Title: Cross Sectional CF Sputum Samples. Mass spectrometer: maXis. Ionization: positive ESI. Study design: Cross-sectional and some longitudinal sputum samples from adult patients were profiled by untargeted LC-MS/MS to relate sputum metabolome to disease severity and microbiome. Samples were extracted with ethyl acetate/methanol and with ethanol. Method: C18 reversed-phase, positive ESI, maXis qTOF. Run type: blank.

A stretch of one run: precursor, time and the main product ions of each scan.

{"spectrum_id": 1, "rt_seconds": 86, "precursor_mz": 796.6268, "mz": [114.0882, 115.0884, 125.0007, 184.0728, 185.0774, 268.0675, 276.0250, 462.3468, 508.3670, 796.6151], "y": [13, 15, 13, 100, 20, 12, 12, 12, 14, 14]}

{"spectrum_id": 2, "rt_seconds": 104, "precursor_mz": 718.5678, "mz": [121.1023, 137.1394, 140.1424, 167.1009, 184.0730, 185.0737, 339.2898, 340.2919, 469.6901, 657.1291], "y": [6, 8, 6, 8, 100, 13, 21, 6, 7, 6]}

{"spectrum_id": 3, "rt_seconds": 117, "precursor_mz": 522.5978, "mz": [104.1100, 183.1681, 184.0760, 240.1113, 270.3170, 354.3045, 391.2349, 518.9557, 520.6310, 522.5969], "y": [4, 4, 5, 4, 5, 4, 4, 4, 4, 100]}

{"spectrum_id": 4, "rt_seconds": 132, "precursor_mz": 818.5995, "mz": [146.9832, 184.0725, 633.5239, 697.4894, 757.5087, 758.5209, 759.5237, 760.5291, 761.5342, 818.6057], "y": [10, 100, 11, 7, 14, 9, 17, 9, 7, 30]}

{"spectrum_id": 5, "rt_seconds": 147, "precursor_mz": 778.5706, "mz": [146.9783, 164.0101, 184.0735, 337.2640, 339.2950, 340.2877, 361.2838, 387.2925, 389.3057, 776.5502], "y": [18, 15, 100, 12, 13, 12, 13, 12, 14, 22]}

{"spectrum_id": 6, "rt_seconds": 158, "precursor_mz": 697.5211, "mz": [87.0443, 118.0614, 147.9122, 184.0730, 253.1474, 279.2986, 312.1447, 327.3325, 337.2708, 339.2863], "y": [12, 10, 10, 100, 10, 15, 10, 12, 18, 14]}

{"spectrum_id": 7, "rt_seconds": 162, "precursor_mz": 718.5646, "mz": [148.0134, 184.0743, 185.0775, 236.9822, 285.8372, 339.2846, 437.2972, 540.4711, 576.5350, 679.4695], "y": [13, 100, 23, 13, 14, 20, 13, 13, 15, 13]}

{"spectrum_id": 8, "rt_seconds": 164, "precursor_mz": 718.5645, "mz": [184.0706, 185.0789, 206.8900, 242.2810, 245.0987, 327.1874, 339.2864, 462.1714, 540.4687, 577.5135], "y": [100, 25, 13, 13, 14, 14, 22, 17, 20, 14]}

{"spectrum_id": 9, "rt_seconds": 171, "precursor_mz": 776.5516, "mz": [107.0880, 124.9995, 164.0094, 184.0723, 185.0764, 269.2435, 361.2691, 389.3033, 487.9579, 774.5429], "y": [14, 10, 23, 100, 15, 10, 13, 27, 10, 13]}

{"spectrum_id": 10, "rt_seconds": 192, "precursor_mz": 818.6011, "mz": [86.1008, 141.0664, 184.0736, 245.0711, 439.0078, 611.5546, 633.5285, 635.5466, 759.5247, 818.6030], "y": [16, 15, 100, 15, 15, 17, 19, 20, 48, 23]}

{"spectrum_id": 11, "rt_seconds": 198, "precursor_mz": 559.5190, "mz": [158.9615, 175.0226, 195.1250, 226.9528, 244.8411, 269.2444, 299.9246, 344.1961, 551.1118, 559.5173], "y": [12, 12, 12, 20, 14, 14, 16, 18, 16, 100]}

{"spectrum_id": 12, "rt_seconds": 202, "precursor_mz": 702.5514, "mz": [126.9423, 155.0116, 173.0246, 184.0744, 313.2734, 337.2788, 339.2887, 340.2885, 364.2601, 564.5330], "y": [8, 8, 9, 100, 8, 13, 22, 10, 13, 10]}
